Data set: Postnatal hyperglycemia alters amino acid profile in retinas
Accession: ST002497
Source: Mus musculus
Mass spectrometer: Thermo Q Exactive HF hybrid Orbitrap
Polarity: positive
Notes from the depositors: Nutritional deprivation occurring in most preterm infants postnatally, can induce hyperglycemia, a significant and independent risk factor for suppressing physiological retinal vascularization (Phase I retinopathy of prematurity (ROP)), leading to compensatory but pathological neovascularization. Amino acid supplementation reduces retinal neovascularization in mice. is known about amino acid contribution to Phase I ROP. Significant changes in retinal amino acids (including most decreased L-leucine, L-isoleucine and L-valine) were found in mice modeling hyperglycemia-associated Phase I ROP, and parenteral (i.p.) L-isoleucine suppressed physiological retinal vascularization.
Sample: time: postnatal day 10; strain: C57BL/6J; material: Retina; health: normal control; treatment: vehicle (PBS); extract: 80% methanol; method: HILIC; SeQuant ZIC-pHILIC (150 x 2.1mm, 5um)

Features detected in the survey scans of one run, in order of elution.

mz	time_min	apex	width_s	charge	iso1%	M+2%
310.113	12.00	2.6e5	13	-	-	-
248.053	12.00	1.6e5	12	-	-	-
118.087	12.00	1.2e5	6	-	-	-
184.100	12.00	1.0e5	9	-	-	-
364.063	12.00	9.1e4	10	-	-	-
114.061	12.00	9.0e4	12	-	-	-
183.939	12.00	8.5e4	6	-	-	-
267.082	12.00	7.2e4	7	-	-	-
111.056	12.00	6.4e4	20	-	-	-
77.037	12.00	6.4e4	14	-	-	-
248.112	12.00	5.7e4	9	-	-	-
231.026	12.00	5.7e4	11	-	-	-
595.723	12.00	5.5e4	10	-	-	-
178.009	12.00	5.3e4	10	-	-	-
288.119	12.00	5.2e4	13	-	-	-
112.087	12.00	4.9e4	70	-	-	-
388.077	12.00	4.3e4	7	-	-	-
451.022	12.00	3.2e4	13	-	-	-
335.063	12.00	3.1e4	10	-	-	-
262.127	12.00	3.1e4	13	-	-	-
79.044	12.03	3.7e5	13	-	-	-
76.052	12.03	3.0e5	13	-	-	-
76.028	12.03	1.5e5	6	-	-	-
246.079	12.03	1.0e5	26	-	-	-
190.047	12.03	9.8e4	11	-	-	-
375.198	12.03	9.1e4	13	-	-	-
855.066	12.03	7.1e4	10	-	-	-
227.176	12.03	5.0e4	6	-	-	-
150.076	12.03	3.6e4	10	-	-	-
106.070	12.06	1.7e5	12	-	-	-
184.254	12.06	6.0e4	9	-	-	-
147.108	12.06	6.0e4	14	-	-	-
212.150	12.06	5.6e4	13	-	-	-
164.085	12.06	5.4e4	16	-	-	-
184.767	12.06	5.0e4	8	-	-	-
219.097	12.06	4.8e4	10	-	-	-
116.011	12.06	3.4e4	7	-	-	-
238.045	12.08	3.7e5	14	-	-	-
450.018	12.08	2.3e5	16	-	-	-
643.093	12.08	1.4e5	12	-	-	-
431.119	12.08	1.2e5	12	-	-	-
263.073	12.08	1.1e5	29	-	-	-
230.095	12.08	9.4e4	33	-	-	-
92.047	12.08	8.7e4	20	-	-	-
875.926	12.08	7.5e4	10	-	-	-
172.071	12.08	5.9e4	15	-	-	-
328.125	12.08	5.2e4	13	-	-	-
184.036	12.08	4.3e4	8	-	-	-
125.082	12.08	3.0e4	132	-	-	-
400.075	12.10	2.1e5	10	1	16	-
198.052	12.10	2.1e5	13	-	-	-
458.080	12.10	2.1e5	11	-	-	-
508.109	12.10	1.2e5	15	-	-	-
278.063	12.10	9.6e4	10	-	-	-
325.119	12.10	8.1e4	15	-	-	-
752.073	12.10	7.1e4	12	-	-	-
157.074	12.10	6.4e4	51	-	-	-
506.014	12.10	6.1e4	14	-	-	-
427.151	12.10	6.0e4	13	-	-	-
562.081	12.10	5.8e4	8	-	-	-
118.038	12.10	5.6e4	14	-	-	-
306.093	12.10	4.7e4	15	-	-	-
336.068	12.10	4.7e4	10	-	-	-
249.108	12.10	4.3e4	14	-	-	-
93.045	12.10	3.9e4	22	-	-	-
220.081	12.10	3.6e4	15	-	-	-
119.058	12.10	3.5e4	11	-	-	-
741.126	12.10	3.4e4	5	-	-	-
231.064	12.10	3.0e4	14	-	-	-
106.030	12.13	2.2e5	10	-	-	-
258.118	12.13	1.5e5	21	-	-	-
540.099	12.13	1.2e5	8	-	-	-
187.019	12.13	1.1e5	12	-	-	-
309.129	12.13	1.1e5	17	-	-	-
345.140	12.13	6.9e4	12	-	-	-
427.099	12.13	5.7e4	8	-	-	-
107.047	12.13	4.6e4	17	-	-	-
235.913	12.13	3.9e4	41	-	-	-
683.122	12.13	3.6e4	11	-	-	-
166.086	12.13	3.2e4	25	-	-	-
774.055	12.13	3.1e4	10	-	-	-
184.120	12.15	2.8e5	15	-	-	-
325.106	12.15	4.1e4	15	-	-	-
150.014	12.15	3.5e4	17	-	-	-
434.093	12.15	3.4e4	8	-	-	-
191.984	12.15	3.2e4	15	-	-	-
316.124	12.15	3.1e4	8	-	-	-
430.086	12.17	2.9e5	12	1	15	-
97.029	12.17	2.3e5	15	-	-	-
276.035	12.17	1.3e5	12	-	-	-
158.154	12.17	9.6e4	25	-	-	-
713.132	12.17	7.0e4	12	-	-	-
395.109	12.20	6.8e4	14	-	-	-
100.022	12.20	5.5e4	14	-	-	-
459.185	12.20	4.6e4	17	-	-	-
222.803	12.20	4.0e4	13	-	-	-
160.097	12.20	4.0e4	118	-	-	-
671.061	12.20	3.8e4	13	-	-	-
649.079	12.20	3.7e4	10	-	-	-
600.155	12.20	3.3e4	10	-	-	-
176.146	12.22	2.1e5	11	1	7	-
275.052	12.22	1.2e5	15	-	-	-
106.070	12.22	1.1e5	17	-	-	-
150.034	12.22	5.9e4	15	-	-	-
431.073	12.22	5.0e4	13	-	-	-
188.055	12.22	4.9e4	18	-	-	-
147.109	12.22	3.5e4	18	-	-	-
146.027	12.24	3.3e5	16	-	-	-
347.025	12.24	2.9e5	19	1	14	-
112.051	12.24	2.4e5	19	-	-	-
318.177	12.24	2.2e5	16	1	15	-
277.116	12.24	1.2e5	13	-	-	-
422.036	12.24	9.9e4	15	-	-	-
245.562	12.24	9.7e4	11	2	18	-
536.079	12.24	9.2e4	10	-	-	-
115.087	12.24	8.6e4	11	-	-	-
200.103	12.24	8.3e4	13	-	-	-
118.087	12.24	7.2e4	157	-	-	-
164.092	12.24	5.9e4	13	-	-	-
259.092	12.24	5.9e4	14	-	-	-
164.055	12.24	5.8e4	16	-	-	-
423.078	12.24	5.6e4	13	-	-	-
405.009	12.24	4.4e4	13	-	-	-
142.050	12.24	4.4e4	11	-	-	-
558.061	12.24	4.3e4	11	-	-	-
369.007	12.24	4.3e4	17	-	-	-
174.128	12.24	4.2e4	149	-	-	-
160.073	12.24	4.1e4	13	-	-	-
249.063	12.24	4.1e4	20	-	-	-
214.014	12.24	3.9e4	20	-	-	-
819.126	12.24	3.9e4	8	-	-	-
387.139	12.24	3.9e4	5	-	-	-
158.092	12.24	3.8e4	11	-	-	-
359.169	12.24	3.6e4	15	-	-	-
387.191	12.24	3.5e4	10	-	-	-
487.155	12.24	3.4e4	8	-	-	-
639.072	12.24	3.4e4	14	-	-	-
96.045	12.24	3.0e4	18	-	-	-
360.061	12.24	2.9e4	5	-	-	-
116.071	12.27	3.0e5	20	-	-	-
177.100	12.27	2.5e5	13	-	-	-
298.101	12.27	1.7e5	18	-	-	-
138.055	12.27	1.2e5	16	-	-	-
124.087	12.27	1.1e5	372	-	-	-
432.220	12.27	1.0e5	15	-	-	-
70.066	12.27	9.1e4	16	-	-	-
114.055	12.27	8.9e4	13	-	-	-
252.108	12.27	7.0e4	18	-	-	-
190.107	12.27	6.6e4	283	-	-	-
168.065	12.27	4.9e4	15	-	-	-
351.198	12.27	3.9e4	8	-	-	-
482.198	12.27	3.8e4	12	-	-	-
511.097	12.27	3.7e4	17	-	-	-
130.098	12.27	3.6e4	15	-	-	-
213.040	12.27	3.0e4	13	-	-	-
234.025	12.29	1.4e5	13	-	-	-
133.097	12.29	6.6e4	13	-	-	-
216.613	12.29	5.6e4	13	-	-	-
290.020	12.29	5.6e4	13	-	-	-
216.014	12.29	4.9e4	13	-	-	-
631.075	12.29	3.3e4	13	-	-	-
292.102	12.31	5.5e4	14	-	-	-
615.155	12.35	3.3e5	13	1	23	5
336.140	12.35	3.2e5	13	1	10	-
198.085	12.35	2.4e5	14	-	-	-
324.059	12.35	2.2e5	13	1	12	-
630.071	12.35	1.8e5	13	-	-	-
305.145	12.35	1.4e5	13	-	-	-
274.092	12.35	5.4e4	16	-	-	-
130.967	12.35	5.2e4	72	-	-	-
652.053	12.35	5.1e4	14	-	-	-
227.064	12.35	4.5e4	23	-	-	-
401.140	12.37	2.0e5	16	1	15	-
239.031	12.37	1.2e5	13	-	-	-
260.053	12.37	1.0e5	13	-	-	-
257.042	12.37	7.8e4	12	-	-	-
298.096	12.37	6.8e4	22	-	-	-
360.150	12.37	6.4e4	24	-	-	-
637.137	12.37	6.1e4	12	1	20	-
401.150	12.37	5.8e4	19	-	-	-
443.134	12.37	5.6e4	19	-	-	-
319.119	12.37	5.2e4	23	-	-	-
297.034	12.37	4.7e4	13	-	-	-
399.000	12.37	3.2e4	18	-	-	-
162.998	12.37	3.1e4	10	-	-	-
162.984	12.39	3.8e4	45	-	-	-
200.076	12.39	3.1e4	16	-	-	-
272.171	12.39	3.0e4	17	-	-	-
358.122	12.44	2.5e5	12	1	11	-
241.129	12.44	1.2e5	15	1	13	-
246.156	12.44	6.0e4	12	-	-	-
218.113	12.44	5.7e4	15	-	-	-
148.004	12.44	5.7e4	18	-	-	-
180.044	12.44	4.7e4	46	-	-	-
371.036	12.46	2.7e5	11	1	10	-
332.156	12.46	2.0e5	14	1	13	-
250.093	12.46	1.1e5	19	-	-	-
149.056	12.46	1.1e5	14	-	-	-
365.105	12.46	9.8e4	16	1	15	-
118.080	12.46	8.7e4	32	-	-	-
284.085	12.46	4.2e4	15	-	-	-
188.115	12.46	3.1e4	15	-	-	-
137.046	12.49	3.2e5	12	-	-	-
255.064	12.49	1.4e5	13	-	-	-
213.048	12.49	1.4e5	11	-	-	-
128.954	12.49	1.1e5	11	-	-	-
393.018	12.49	5.1e4	10	-	-	-
302.164	12.49	4.3e4	18	-	-	-
120.066	12.51	2.8e5	57	-	-	-
255.008	12.51	1.2e5	13	-	-	-
450.158	12.51	8.2e4	12	1	24	-
162.087	12.51	6.9e4	14	-	-	-
169.986	12.51	3.9e4	14	-	-	-
260.074	12.51	3.7e4	10	-	-	-
187.071	12.51	3.7e4	11	-	-	-
234.077	12.53	1.8e5	30	-	-	-
330.073	12.53	1.4e5	16	1	13	-
253.008	12.53	6.6e4	12	-	-	-
309.138	12.53	6.1e4	30	-	-	-
218.150	12.53	6.1e4	15	-	-	-
238.092	12.53	4.1e4	18	-	-	-
512.056	12.53	4.0e4	8	-	-	-
428.176	12.53	3.2e4	14	-	-	-
490.074	12.56	6.6e4	11	-	-	-
231.026	12.56	5.7e4	15	-	-	-
170.012	12.56	3.7e4	14	-	-	-
257.074	12.56	3.6e4	12	-	-	-
241.985	12.58	9.1e4	9	-	-	-
233.027	12.58	5.5e4	19	-	-	-
207.972	12.58	3.9e4	8	-	-	-
158.081	12.58	3.4e4	51	-	-	-
378.017	12.58	3.2e4	8	-	-	-
263.030	12.58	3.0e4	12	-	-	-
134.081	12.60	2.2e5	14	-	-	-
185.990	12.60	2.0e5	9	-	-	-
327.009	12.60	1.1e5	11	-	-	-
364.994	12.60	7.8e4	9	-	-	-
304.100	12.60	5.2e4	14	-	-	-
205.035	12.62	1.9e5	20	-	-	-
270.100	12.62	7.6e4	15	-	-	-
156.113	12.62	6.2e4	27	-	-	-
273.119	12.62	6.1e4	12	-	-	-
120.966	12.62	4.8e4	36	-	-	-
468.028	12.62	4.7e4	9	-	-	-
146.165	12.62	3.8e4	22	-	-	-
275.135	12.62	3.1e4	12	-	-	-
569.056	12.62	2.9e4	20	-	-	-
156.042	12.65	7.4e4	19	-	-	-
347.167	12.65	5.0e4	12	-	-	-
488.003	12.65	3.7e4	8	-	-	-
292.114	12.65	3.2e4	15	-	-	-
241.049	12.67	3.6e5	14	1	7	4
446.047	12.67	2.3e5	9	1	5	-
106.087	12.67	2.2e5	27	-	-	-
142.056	12.67	1.7e5	5	-	-	-
466.021	12.67	1.2e5	8	-	-	-
587.066	12.67	9.1e4	8	-	-	-
257.153	12.67	7.1e4	35	-	-	-
382.068	12.67	4.6e4	12	-	-	-
272.135	12.67	4.3e4	14	-	-	-
523.088	12.67	3.8e4	8	-	-	-
576.075	12.67	3.3e4	5	-	-	-
728.085	12.67	3.3e4	8	-	-	-
505.237	12.67	2.9e4	11	-	-	-
565.084	12.69	2.9e5	10	1	7	-
141.995	12.69	2.4e5	4	-	-	-
325.092	12.69	2.2e5	9	-	-	-
343.012	12.69	2.1e5	11	-	-	-
181.083	12.69	1.0e5	17	-	-	-
706.103	12.69	7.5e4	8	-	-	-
212.039	12.69	6.2e4	16	-	-	-
607.041	12.69	3.8e4	7	-	-	-
282.118	12.71	2.5e5	16	1	9	-
281.103	12.71	1.8e5	15	-	-	-
545.987	12.71	4.1e4	15	-	-	-
804.080	12.71	3.8e4	5	-	-	-
422.225	12.71	3.6e4	14	-	-	-
876.119	12.71	3.2e4	19	-	-	-
685.043	12.71	3.1e4	8	-	-	-
687.006	12.71	3.0e4	11	-	-	-
184.029	12.74	1.5e5	19	-	-	-
184.119	12.74	1.3e5	15	-	-	-
663.061	12.74	6.3e4	9	-	-	-
522.042	12.74	4.4e4	11	-	-	-
261.119	12.74	3.9e4	12	-	-	-
403.004	12.74	3.6e4	13	-	-	-
761.038	12.74	3.0e4	8	-	-	-
279.128	12.76	4.0e4	28	-	-	-
142.057	12.78	2.6e5	16	-	-	-
271.105	12.78	5.8e4	19	-	-	-
141.996	12.80	2.8e5	15	-	-	-
142.056	12.80	1.6e5	11	-	-	-
372.045	12.80	9.4e4	15	-	-	-
422.978	12.80	6.3e4	15	-	-	-
381.022	12.80	4.5e4	11	-	-	-
210.061	12.80	4.4e4	30	-	-	-
465.078	12.82	3.0e5	14	1	11	-
278.125	12.82	2.9e5	30	-	-	-
97.029	12.82	2.0e5	14	-	-	-
221.077	12.82	1.7e5	12	1	9	-
248.053	12.82	8.1e4	16	-	-	-
213.016	12.82	6.6e4	15	-	-	-
192.050	12.82	6.4e4	15	-	-	-
535.147	12.82	5.2e4	13	-	-	-
606.098	12.82	3.9e4	15	-	-	-
384.026	12.82	3.3e4	11	-	-	-
349.073	12.82	3.2e4	19	-	-	-
325.056	12.82	3.1e4	10	-	-	-
478.999	12.82	3.0e4	10	-	-	-
338.076	12.85	3.1e5	9	1	9	-
299.970	12.85	8.7e4	23	-	-	-
240.003	12.85	8.6e4	14	-	-	-
212.040	12.85	5.6e4	15	-	-	-
261.985	12.85	5.2e4	22	-	-	-
204.086	12.85	3.0e4	19	-	-	-
422.036	12.87	9.1e4	11	-	-	-
346.041	12.87	8.0e4	14	-	-	-
248.087	12.87	5.7e4	19	-	-	-
337.980	12.87	4.8e4	14	-	-	-
502.945	12.87	4.2e4	11	-	-	-
241.031	12.87	4.0e4	18	-	-	-
402.056	12.87	3.9e4	18	-	-	-
255.064	12.87	3.2e4	12	-	-	-
98.985	12.94	1.6e5	19	-	-	-
379.936	12.94	6.6e4	19	-	-	-
233.915	12.94	3.7e4	60	-	-	-
196.961	12.94	3.4e4	19	-	-	-
270.064	12.96	2.4e5	16	1	9	4
116.011	12.96	9.7e4	18	-	-	-
278.063	12.96	5.7e4	26	-	-	-
459.903	12.96	5.4e4	14	-	-	-
140.011	12.96	5.2e4	24	-	-	-
274.071	12.96	4.3e4	15	-	-	-
416.860	12.96	3.0e4	14	-	-	-
109.029	12.98	5.8e4	12	-	-	-
88.113	12.98	3.0e4	26	-	-	-
335.073	13.03	1.7e5	12	1	11	-
336.894	13.03	7.3e4	18	-	-	-
353.920	13.03	5.1e4	20	-	-	-
358.876	13.03	4.2e4	16	-	-	-
401.918	13.03	3.5e4	22	-	-	-
321.952	13.03	3.1e4	21	-	-	-
256.928	13.05	1.4e5	22	-	-	-
171.005	13.05	5.0e4	12	-	-	-
532.188	13.05	3.7e4	16	-	-	-
283.967	13.05	3.3e4	23	-	-	-
193.988	13.05	3.2e4	36	-	-	-
176.961	13.07	2.1e5	33	-	-	-
279.686	13.07	8.9e4	24	2	38	-
278.910	13.07	7.8e4	19	-	-	-
198.076	13.12	3.9e4	19	-	-	-
233.113	13.16	2.7e5	13	1	10	-
257.089	13.16	5.1e4	16	-	-	-
261.037	13.19	1.3e5	13	-	-	-
243.026	13.19	1.0e5	28	-	-	-
283.019	13.19	6.8e4	24	-	-	-
329.157	13.19	5.7e4	14	-	-	-
758.974	13.19	5.6e4	30	-	-	-
380.112	13.19	4.0e4	11	-	-	-
262.907	13.19	3.1e4	22	-	-	-
273.037	13.21	2.0e5	14	1	6	-
948.215	13.21	1.7e5	31	-	-	-
947.965	13.21	1.0e5	30	2	163	-
389.132	13.21	7.3e4	14	-	-	-
308.074	13.21	6.4e4	14	-	-	-
469.050	13.21	5.8e4	12	-	-	-
758.773	13.21	5.5e4	23	-	-	-
525.030	13.21	4.8e4	19	-	-	-
291.047	13.21	4.8e4	15	-	-	-
310.113	13.21	4.0e4	13	-	-	-
759.173	13.21	3.8e4	37	-	-	-
758.573	13.21	3.4e4	9	1	45	-
142.948	13.23	1.7e5	23	-	-	-
313.029	13.23	1.3e5	15	1	7	-
219.005	13.23	1.3e5	14	1	7	-
237.016	13.23	1.2e5	14	-	-	-
240.925	13.23	6.1e4	25	-	-	-
529.985	13.23	5.9e4	17	-	-	-
184.119	13.23	5.5e4	32	-	-	-
198.943	13.23	5.3e4	28	-	-	-
572.271	13.23	3.1e4	22	-	-	-
255.026	13.23	2.9e4	12	-	-	-
184.029	13.30	4.9e4	14	-	-	-
321.058	13.30	4.6e4	15	-	-	-
218.125	13.30	4.5e4	14	-	-	-
949.216	13.30	3.9e4	40	-	-	-
262.050	13.32	1.7e5	42	1	5	-
303.047	13.32	1.4e5	15	1	8	-
205.082	13.32	1.3e5	14	1	9	-
316.079	13.32	7.2e4	15	-	-	-
778.136	13.32	6.0e4	23	-	-	-
343.040	13.32	4.6e4	15	-	-	-
285.121	13.32	3.9e4	34	-	-	-
276.155	13.37	1.9e5	20	1	11	-
948.966	13.37	7.6e4	46	-	-	-
777.885	13.37	6.3e4	22	2	54	-
522.203	13.37	3.6e4	21	1	30	-
198.027	13.37	3.5e4	13	-	-	-
567.062	13.37	3.4e4	15	-	-	-
708.082	13.37	2.9e4	14	-	-	-
